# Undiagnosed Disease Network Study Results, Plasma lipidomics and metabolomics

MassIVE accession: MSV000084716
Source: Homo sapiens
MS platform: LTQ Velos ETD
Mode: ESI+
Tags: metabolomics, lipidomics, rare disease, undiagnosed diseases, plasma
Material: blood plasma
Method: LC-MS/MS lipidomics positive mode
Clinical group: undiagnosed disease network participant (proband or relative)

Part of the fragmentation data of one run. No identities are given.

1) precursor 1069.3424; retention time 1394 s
753.918 (6), 784.499 (5), 788.402 (11), 789.630 (6), 866.542 (8), 950.620 (18), 954.812 (8), 956.661 (16), 957.627 (16), 1001.539 (21), 1008.422 (6), 1011.576 (7), 1012.652 (100), 1013.702 (78), 1016.490 (15), 1028.679 (18), 1034.675 (10), 1050.687 (8), 1051.979 (4)

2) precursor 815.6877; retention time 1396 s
183.964 (100), 184.950 (29), 185.981 (10), 604.595 (1), 796.668 (2), 797.585 (31), 806.398 (2)

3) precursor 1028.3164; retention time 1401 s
143.044 (3), 157.801 (3), 186.198 (2), 191.020 (3), 212.194 (3), 223.062 (7), 237.079 (100), 238.080 (23), 239.075 (19), 262.096 (3), 275.165 (3), 311.097 (5), 312.100 (3), 337.181 (3), 356.024 (3), 359.856 (3), 491.861 (3), 673.643 (2), 775.204 (3)

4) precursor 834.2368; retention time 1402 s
147.066 (10), 149.045 (34), 221.084 (47), 222.085 (12), 223.080 (12), 225.043 (15), 239.095 (16), 281.051 (33), 282.051 (15), 283.048 (17), 285.010 (8), 299.061 (28), 300.062 (11), 301.059 (12), 341.017 (17), 342.018 (8), 343.015 (11), 355.070 (100), 356.070 (49), 357.068 (66), 359.029 (14), 360.030 (6), 361.026 (8), 415.036 (17), 416.037 (12), 417.034 (17), 429.088 (8), 431.087 (10)

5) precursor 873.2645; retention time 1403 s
309.321 (9), 506.288 (6), 507.424 (5), 636.389 (4), 637.479 (4), 639.458 (4), 689.296 (24), 690.483 (21), 692.558 (11), 693.580 (10), 710.496 (24), 711.559 (5), 750.235 (4), 812.994 (20), 813.633 (83), 814.574 (66), 826.879 (9), 833.041 (6), 835.635 (54), 836.504 (4), 837.882 (5), 838.627 (8), 843.660 (12), 844.722 (6), 851.936 (5), 854.606 (100), 855.618 (53), 856.759 (6)

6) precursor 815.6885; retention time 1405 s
183.974 (100), 185.003 (32), 186.022 (11), 796.758 (3), 797.575 (28), 798.395 (1)

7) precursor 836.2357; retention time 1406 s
146.982 (9), 221.084 (2), 281.051 (1), 283.049 (1), 355.069 (2), 356.069 (1), 357.067 (3), 358.066 (2), 630.624 (2), 652.600 (100), 653.604 (18), 776.593 (87), 777.596 (16)

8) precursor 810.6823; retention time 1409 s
104.107 (1), 124.999 (3), 146.982 (20), 184.073 (100), 185.076 (2), 264.269 (3), 278.284 (2), 586.587 (1), 587.597 (2), 604.604 (2), 605.607 (2), 626.583 (58), 627.587 (89), 667.635 (1), 726.188 (1), 750.576 (19), 751.582 (35), 810.672 (13)

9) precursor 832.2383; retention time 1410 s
147.066 (8), 149.045 (35), 167.056 (3), 184.073 (12), 185.077 (1), 207.033 (6), 221.084 (46), 223.063 (2), 225.043 (18), 239.095 (16), 266.999 (7), 281.051 (45), 285.010 (20), 295.104 (2), 299.062 (34), 326.965 (6), 341.017 (25), 344.976 (8), 355.070 (100), 359.029 (21), 369.120 (1), 400.984 (11), 415.037 (24), 418.995 (4), 429.088 (6), 460.951 (2), 475.006 (1), 489.057 (2)

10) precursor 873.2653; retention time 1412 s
309.367 (13), 556.402 (4), 575.819 (6), 689.546 (12), 690.540 (7), 692.563 (7), 710.486 (20), 711.671 (14), 756.757 (4), 757.641 (4), 780.710 (5), 791.644 (3), 798.832 (6), 800.885 (3), 810.680 (7), 812.573 (30), 813.582 (58), 814.487 (35), 826.772 (12), 827.612 (12), 829.803 (4), 835.774 (11), 836.759 (6), 838.073 (7), 854.588 (100), 855.556 (59), 856.695 (12), 859.792 (8)

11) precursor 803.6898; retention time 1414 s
183.996 (100), 184.991 (20), 186.050 (5), 678.737 (1), 747.445 (4), 784.596 (12), 785.613 (14)

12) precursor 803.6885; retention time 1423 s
184.042 (100), 185.046 (22), 186.141 (5), 784.670 (11), 785.680 (16)

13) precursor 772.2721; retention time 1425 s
147.066 (12), 149.045 (45), 167.055 (7), 184.073 (2), 207.032 (18), 209.011 (4), 221.084 (100), 225.043 (57), 227.023 (1), 239.095 (36), 266.999 (1), 281.051 (39), 285.010 (3), 295.103 (27), 299.062 (30), 313.114 (2), 341.017 (2), 355.070 (11), 359.029 (2), 369.122 (11)

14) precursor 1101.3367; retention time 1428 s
149.045 (2), 163.061 (5), 207.035 (1), 207.068 (4), 221.085 (1), 223.064 (8), 225.043 (2), 225.065 (1), 237.079 (100), 238.080 (20), 239.076 (13), 281.051 (2), 299.061 (2), 311.098 (5), 312.097 (2)

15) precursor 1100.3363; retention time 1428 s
237.004 (12), 310.992 (4), 354.969 (1), 385.132 (2), 429.146 (1), 533.112 (2), 607.026 (5), 681.043 (2), 755.131 (4), 828.229 (2), 829.122 (11), 1037.020 (2), 1049.008 (1), 1050.600 (33), 1051.210 (100), 1051.956 (1)

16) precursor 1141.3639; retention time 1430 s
456.552 (34), 579.487 (60), 620.362 (79), 726.420 (43), 808.863 (30), 816.660 (47), 823.928 (100), 824.675 (27), 839.455 (26), 843.940 (34), 857.817 (38), 860.003 (30), 874.353 (31), 903.601 (23), 944.843 (22), 989.995 (72), 996.666 (39), 1009.683 (34), 1012.237 (42), 1052.985 (39), 1056.944 (73), 1067.284 (48), 1067.941 (53), 1084.913 (40), 1092.636 (35), 1105.875 (47), 1107.100 (40), 1123.971 (60)

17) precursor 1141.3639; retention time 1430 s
498.505 (16), 699.452 (12), 751.853 (12), 797.443 (19), 809.697 (12), 854.128 (15), 861.703 (18), 866.320 (15), 882.859 (13), 901.454 (12), 968.939 (21), 991.912 (46), 995.737 (14), 997.693 (15), 1009.909 (30), 1036.039 (20), 1048.795 (36), 1049.877 (15), 1055.456 (28), 1056.513 (29), 1061.937 (13), 1081.071 (43), 1081.920 (33), 1094.708 (14), 1103.835 (100), 1104.767 (19), 1105.701 (40), 1122.764 (69)

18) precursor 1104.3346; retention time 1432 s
163.061 (4), 207.030 (2), 223.064 (7), 224.066 (3), 225.051 (2), 237.079 (100), 238.080 (37), 239.076 (35), 240.076 (8), 261.794 (2), 311.099 (3), 312.100 (2), 313.094 (3), 426.026 (2), 482.177 (2), 482.479 (2), 544.748 (2), 559.645 (2), 559.705 (2), 649.550 (2), 814.829 (2), 819.565 (2), 828.789 (2), 1065.314 (2)

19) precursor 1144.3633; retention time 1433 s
389.011 (11), 390.162 (15), 574.532 (9), 588.421 (9), 640.593 (11), 685.684 (13), 695.602 (12), 702.597 (9), 709.507 (10), 764.606 (45), 765.680 (27), 809.645 (44), 810.724 (11), 823.557 (100), 824.593 (66), 840.665 (10), 891.605 (16), 981.870 (15), 996.882 (25), 997.750 (13), 998.634 (16), 1010.520 (9), 1054.664 (17), 1059.284 (14), 1084.776 (40), 1085.783 (24), 1108.437 (35), 1126.231 (63)

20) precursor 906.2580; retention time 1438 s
147.066 (13), 149.045 (48), 167.055 (6), 184.073 (28), 185.077 (3), 207.032 (11), 209.012 (2), 221.084 (72), 223.065 (2), 225.043 (36), 239.095 (23), 266.999 (13), 281.051 (50), 285.009 (28), 295.103 (4), 299.062 (36), 324.985 (3), 326.965 (6), 341.018 (81), 344.976 (8), 355.070 (100), 359.028 (61), 400.984 (20), 415.037 (22), 418.995 (7), 429.089 (31), 475.003 (6), 489.057 (3)

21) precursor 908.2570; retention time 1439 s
147.066 (15), 149.045 (74), 221.084 (100), 222.084 (24), 223.080 (19), 225.043 (53), 239.095 (30), 266.999 (16), 281.051 (61), 282.052 (19), 283.049 (18), 285.009 (34), 299.062 (51), 301.059 (15), 341.017 (80), 342.018 (36), 343.015 (42), 355.070 (96), 356.070 (43), 357.067 (51), 359.029 (60), 360.029 (26), 361.026 (36), 400.984 (21), 415.037 (16), 429.088 (23), 430.089 (14), 431.087 (24)

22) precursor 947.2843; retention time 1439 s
135.892 (23), 136.178 (27), 184.073 (100), 199.187 (32), 258.132 (22), 277.186 (22), 506.891 (28), 840.296 (22), 937.306 (27), 944.591 (27)

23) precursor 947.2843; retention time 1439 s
606.529 (10), 644.485 (9), 662.270 (14), 665.536 (12), 673.543 (11), 690.162 (14), 748.492 (10), 809.550 (26), 810.563 (14), 817.541 (11), 822.723 (11), 829.428 (11), 831.348 (11), 837.568 (9), 854.041 (15), 861.286 (20), 868.703 (9), 877.618 (9), 886.166 (9), 887.437 (49), 888.386 (10), 889.570 (17), 911.556 (42), 926.785 (11), 928.669 (100), 929.543 (67), 930.473 (27), 937.769 (25)

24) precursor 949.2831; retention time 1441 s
362.132 (16), 605.464 (18), 717.489 (27), 765.656 (16), 787.661 (14), 798.250 (29), 800.535 (26), 802.463 (13), 824.192 (27), 830.448 (66), 846.542 (14), 847.908 (25), 850.714 (47), 853.547 (12), 859.552 (47), 886.594 (30), 887.758 (13), 888.787 (19), 889.514 (100), 899.558 (13), 910.643 (24), 912.699 (45), 913.606 (12), 914.566 (20), 915.320 (17), 918.551 (15), 931.628 (60), 933.548 (21)

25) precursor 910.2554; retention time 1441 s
221.209 (6), 267.034 (5), 268.965 (9), 280.963 (8), 283.032 (11), 340.996 (13), 342.098 (21), 343.031 (26), 344.185 (9), 345.167 (9), 355.137 (23), 356.143 (26), 357.117 (43), 358.116 (12), 359.221 (10), 363.118 (5), 429.100 (40), 430.123 (56), 431.105 (100), 432.063 (48), 433.071 (28), 505.172 (6), 506.194 (5), 825.694 (4), 850.581 (7), 891.864 (7), 892.757 (4), 893.588 (10)

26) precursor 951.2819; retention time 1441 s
253.225 (9), 295.332 (12), 478.423 (10), 548.490 (100), 549.528 (20), 622.639 (15), 645.540 (16), 767.485 (8), 799.870 (9), 809.772 (16), 822.603 (19), 865.752 (20), 866.672 (23), 870.898 (16), 874.630 (18), 889.455 (15), 890.651 (33), 891.778 (44), 892.592 (28), 906.928 (8), 910.734 (9), 911.810 (16), 915.684 (14), 921.612 (9), 932.640 (19), 933.618 (39), 935.120 (20), 941.664 (13)

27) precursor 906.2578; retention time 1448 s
124.999 (3), 147.066 (4), 149.045 (23), 167.056 (3), 184.073 (100), 185.077 (11), 207.033 (6), 221.084 (33), 225.043 (19), 239.095 (12), 266.999 (6), 273.969 (2), 281.051 (25), 285.010 (15), 295.104 (2), 299.061 (19), 324.984 (2), 326.966 (3), 341.018 (38), 344.973 (3), 355.070 (50), 359.029 (30), 400.986 (9), 415.037 (8), 418.996 (3), 429.088 (17), 828.517 (2), 881.199 (1)

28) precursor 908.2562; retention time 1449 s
147.066 (20), 149.045 (71), 184.073 (63), 207.033 (20), 221.084 (94), 222.085 (18), 223.081 (20), 225.042 (57), 239.095 (31), 281.052 (62), 282.053 (17), 283.047 (14), 285.010 (27), 299.061 (33), 341.017 (81), 342.018 (28), 343.015 (38), 355.070 (100), 356.069 (47), 357.067 (48), 359.028 (58), 360.032 (24), 361.025 (35), 415.035 (19), 417.036 (15), 429.091 (15), 431.086 (26), 633.394 (20)

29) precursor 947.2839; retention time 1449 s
526.525 (18), 627.552 (13), 633.210 (35), 638.366 (13), 695.333 (21), 709.505 (39), 732.563 (17), 779.681 (15), 783.575 (12), 814.236 (25), 815.834 (44), 816.703 (17), 825.927 (15), 859.414 (25), 866.912 (35), 872.652 (13), 879.811 (23), 887.659 (55), 888.643 (33), 889.529 (37), 905.734 (17), 911.638 (52), 912.915 (17), 913.805 (32), 917.537 (12), 929.630 (100), 930.740 (98), 931.705 (97)

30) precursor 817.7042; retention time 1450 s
184.015 (100), 185.024 (27), 186.021 (10), 799.606 (26)

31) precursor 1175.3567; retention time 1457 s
98.133 (3), 101.122 (4), 223.063 (8), 224.918 (4), 237.079 (100), 238.080 (20), 239.075 (13), 285.008 (4), 321.709 (4), 372.891 (4), 411.804 (4), 500.063 (4), 505.358 (4), 715.680 (3), 861.104 (4), 872.751 (4), 872.917 (4), 957.129 (4)

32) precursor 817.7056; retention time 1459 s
183.975 (100), 184.993 (29), 186.004 (10), 799.574 (36)

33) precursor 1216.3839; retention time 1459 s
351.075 (16), 609.774 (19), 649.328 (13), 837.657 (11), 844.545 (14), 853.671 (21), 858.700 (5), 882.855 (36), 904.870 (13), 919.894 (27), 930.359 (21), 936.625 (28), 964.698 (20), 1033.869 (14), 1079.698 (8), 1116.276 (42), 1129.184 (32), 1132.585 (11), 1138.125 (26), 1157.539 (24), 1166.979 (22), 1174.792 (10), 1177.802 (36), 1186.888 (16), 1198.948 (34), 1199.813 (100)

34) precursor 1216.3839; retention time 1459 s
534.239 (14), 585.388 (5), 614.322 (29), 637.531 (23), 639.468 (8), 695.782 (5), 745.727 (6), 837.846 (14), 896.385 (23), 962.232 (7), 971.978 (7), 979.001 (10), 1012.654 (17), 1026.041 (21), 1042.910 (14), 1082.823 (17), 1101.131 (10), 1141.839 (10), 1156.906 (18), 1160.996 (9), 1173.933 (6), 1180.130 (16), 1182.663 (18), 1185.607 (12), 1197.718 (100), 1198.712 (34), 1199.340 (9), 1201.503 (10)

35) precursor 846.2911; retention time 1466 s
147.065 (14), 149.045 (47), 167.055 (5), 184.073 (16), 185.077 (2), 207.032 (19), 209.012 (4), 221.084 (100), 225.043 (70), 227.022 (1), 239.095 (33), 266.999 (1), 281.051 (40), 285.009 (4), 295.103 (20), 299.062 (30), 313.115 (3), 341.017 (2), 355.070 (12), 359.027 (2), 369.121 (8), 429.085 (1), 458.984 (1), 591.114 (1), 647.113 (1), 704.140 (1)

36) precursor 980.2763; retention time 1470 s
147.066 (19), 149.045 (71), 167.055 (10), 207.032 (17), 209.011 (6), 221.084 (93), 225.043 (56), 239.095 (32), 266.999 (19), 268.977 (2), 281.051 (100), 283.030 (3), 285.009 (32), 295.102 (7), 299.062 (80), 324.986 (5), 326.966 (11), 341.018 (97), 344.977 (18), 355.070 (96), 359.029 (75), 400.985 (20), 415.037 (48), 418.995 (7), 429.088 (24), 460.954 (4), 475.003 (6), 489.054 (2)

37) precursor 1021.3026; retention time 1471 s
578.568 (16), 641.541 (16), 663.591 (21), 667.613 (29), 671.611 (14), 694.536 (15), 695.970 (15), 740.540 (21), 743.684 (25), 839.563 (17), 847.074 (16), 849.638 (20), 853.603 (17), 861.536 (19), 887.496 (25), 900.868 (23), 935.969 (21), 936.743 (20), 960.900 (95), 961.638 (100), 962.621 (60), 964.041 (16), 977.806 (22), 986.626 (40), 991.143 (26), 994.159 (41), 1002.980 (45), 1003.647 (28)

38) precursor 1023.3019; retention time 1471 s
283.056 (35), 369.310 (16), 390.116 (21), 715.195 (14), 741.545 (52), 751.775 (17), 766.710 (20), 768.689 (43), 796.438 (21), 798.523 (13), 801.715 (17), 839.836 (11), 869.888 (18), 909.031 (16), 923.681 (33), 936.012 (38), 938.603 (38), 962.597 (26), 964.502 (100), 965.974 (31), 986.619 (18), 987.485 (30), 988.287 (13), 994.716 (44), 996.721 (42), 1004.782 (50), 1005.745 (38), 1006.548 (67)

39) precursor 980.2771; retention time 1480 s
147.066 (20), 149.045 (82), 167.055 (9), 207.033 (17), 221.084 (99), 225.043 (60), 239.096 (30), 266.999 (22), 281.051 (100), 285.009 (38), 295.101 (7), 299.061 (91), 307.803 (5), 326.964 (10), 341.018 (98), 342.759 (5), 344.974 (12), 355.070 (94), 359.028 (78), 400.985 (19), 415.036 (50), 418.264 (5), 429.089 (26), 475.005 (13), 540.502 (6), 570.272 (5), 898.163 (5), 956.821 (5)

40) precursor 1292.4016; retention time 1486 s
853.960 (21), 876.519 (49), 941.673 (27), 942.727 (39), 943.672 (25), 1011.907 (47), 1051.690 (17), 1056.597 (21), 1067.098 (28), 1083.029 (18), 1119.356 (31), 1119.999 (65), 1134.052 (25), 1139.226 (21), 1148.195 (38), 1188.212 (25), 1190.271 (33), 1192.109 (25), 1200.760 (18), 1202.649 (17), 1232.395 (100), 1237.048 (57), 1239.444 (49), 1255.912 (46), 1264.364 (31), 1265.701 (46), 1274.182 (98), 1274.960 (59)

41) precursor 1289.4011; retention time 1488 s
703.697 (23), 833.327 (16), 865.384 (21), 941.470 (17), 971.124 (17), 977.623 (25), 1056.898 (21), 1120.617 (24), 1153.526 (25), 1155.535 (22), 1169.047 (17), 1188.754 (23), 1195.924 (32), 1225.964 (20), 1228.193 (25), 1228.936 (25), 1229.832 (43), 1231.347 (16), 1238.053 (34), 1238.867 (33), 1239.550 (17), 1255.866 (26), 1258.608 (49), 1259.826 (17), 1269.731 (58), 1270.922 (100), 1271.649 (63), 1272.327 (36)

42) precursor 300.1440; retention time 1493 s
97.964 (6), 111.010 (5), 114.103 (8), 126.107 (8), 134.033 (3), 156.049 (3), 157.097 (5), 168.063 (9), 200.223 (5), 206.119 (30), 226.187 (5), 236.266 (11), 240.755 (8), 242.087 (7), 254.007 (7), 264.257 (6), 283.162 (100)

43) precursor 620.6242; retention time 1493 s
250.225 (13), 251.236 (14), 252.239 (5), 253.276 (2), 264.266 (54), 265.263 (58), 266.253 (15), 268.251 (1), 269.217 (2), 282.250 (7), 283.259 (9), 284.271 (2), 354.349 (4), 355.381 (5), 356.362 (2), 369.386 (1), 588.743 (1), 589.620 (16), 590.603 (12), 601.587 (100), 602.573 (76), 603.602 (1), 620.618 (4)

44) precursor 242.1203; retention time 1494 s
97.977 (1), 118.102 (1), 123.024 (1), 125.101 (1), 160.103 (1), 169.058 (5), 170.174 (1), 181.937 (100), 182.999 (9), 184.225 (2), 196.082 (2), 197.900 (2), 199.892 (12), 201.946 (1), 207.260 (2), 214.116 (2), 223.189 (5), 224.257 (12), 225.187 (8)

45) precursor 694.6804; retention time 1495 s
311.336 (3), 319.360 (3), 395.321 (3), 428.427 (3), 527.317 (3), 534.383 (4), 535.464 (3), 547.394 (3), 563.321 (3), 581.445 (4), 589.491 (3), 607.397 (3), 616.437 (3), 617.945 (6), 618.653 (17), 634.215 (12), 635.201 (12), 636.507 (19), 637.423 (3), 648.507 (3), 650.689 (4), 658.878 (6), 659.694 (17), 663.367 (30), 664.720 (5), 676.586 (100), 677.515 (29), 678.461 (4)

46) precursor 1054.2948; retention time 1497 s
147.066 (20), 149.045 (83), 167.055 (14), 207.032 (16), 221.084 (100), 222.085 (19), 225.043 (62), 226.043 (13), 239.095 (31), 266.999 (17), 281.051 (89), 282.051 (32), 285.010 (44), 286.009 (13), 299.062 (69), 300.062 (25), 326.965 (11), 341.018 (62), 342.018 (24), 344.977 (17), 355.070 (96), 356.070 (49), 359.028 (54), 360.029 (20), 400.983 (19), 401.986 (11), 415.037 (27), 416.037 (18)

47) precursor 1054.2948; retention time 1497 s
147.066 (16), 149.045 (61), 167.056 (9), 207.032 (14), 209.012 (5), 221.084 (82), 225.043 (49), 227.022 (2), 239.095 (27), 265.019 (3), 266.999 (18), 281.051 (80), 283.031 (3), 285.010 (37), 295.103 (4), 299.062 (62), 324.986 (3), 326.965 (11), 341.017 (60), 344.977 (15), 355.070 (100), 359.029 (48), 400.984 (20), 415.037 (36), 418.994 (5), 429.088 (14), 460.952 (3), 475.003 (7)

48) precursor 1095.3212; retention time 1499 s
307.182 (36), 355.307 (16), 371.254 (14), 543.355 (27), 788.081 (39), 813.689 (17), 816.322 (20), 825.787 (22), 856.739 (20), 874.214 (14), 936.931 (14), 945.655 (24), 967.769 (17), 995.119 (12), 1002.935 (13), 1022.085 (14), 1023.039 (13), 1034.206 (18), 1036.022 (73), 1036.910 (52), 1039.116 (14), 1049.519 (11), 1053.914 (25), 1058.625 (37), 1074.856 (18), 1075.812 (40), 1077.830 (100), 1079.016 (28)

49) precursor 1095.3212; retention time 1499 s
464.263 (20), 517.326 (15), 750.487 (71), 764.560 (22), 787.600 (52), 788.859 (31), 813.675 (15), 827.818 (17), 865.829 (31), 900.924 (20), 959.184 (32), 962.299 (20), 980.993 (39), 996.187 (18), 1034.382 (15), 1035.621 (100), 1036.588 (43), 1049.238 (22), 1051.786 (46), 1059.845 (27), 1061.068 (24), 1065.602 (17), 1075.130 (67), 1076.016 (19), 1077.055 (78), 1077.759 (81), 1079.016 (24), 1079.830 (15)

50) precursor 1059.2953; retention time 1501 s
266.943 (15), 268.004 (13), 269.060 (23), 280.972 (40), 282.032 (21), 283.001 (45), 284.044 (20), 340.951 (20), 342.013 (17), 342.986 (15), 354.996 (64), 356.025 (79), 357.012 (100), 358.016 (59), 358.989 (35), 360.119 (12), 416.999 (11), 418.104 (11), 429.031 (20), 430.036 (28), 431.028 (40), 432.096 (28), 433.076 (21), 504.082 (19), 505.093 (38), 506.142 (35), 507.088 (18), 1040.853 (15)

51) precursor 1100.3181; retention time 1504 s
253.105 (13), 642.461 (13), 790.612 (21), 793.252 (18), 831.704 (27), 863.550 (14), 867.931 (17), 878.036 (14), 908.190 (19), 925.938 (12), 928.391 (14), 938.143 (17), 964.648 (15), 967.694 (24), 1000.238 (12), 1013.347 (13), 1020.969 (17), 1039.975 (50), 1040.844 (47), 1041.936 (30), 1051.240 (25), 1055.461 (22), 1062.970 (13), 1064.142 (17), 1064.876 (13), 1074.895 (36), 1081.961 (100), 1082.904 (39)
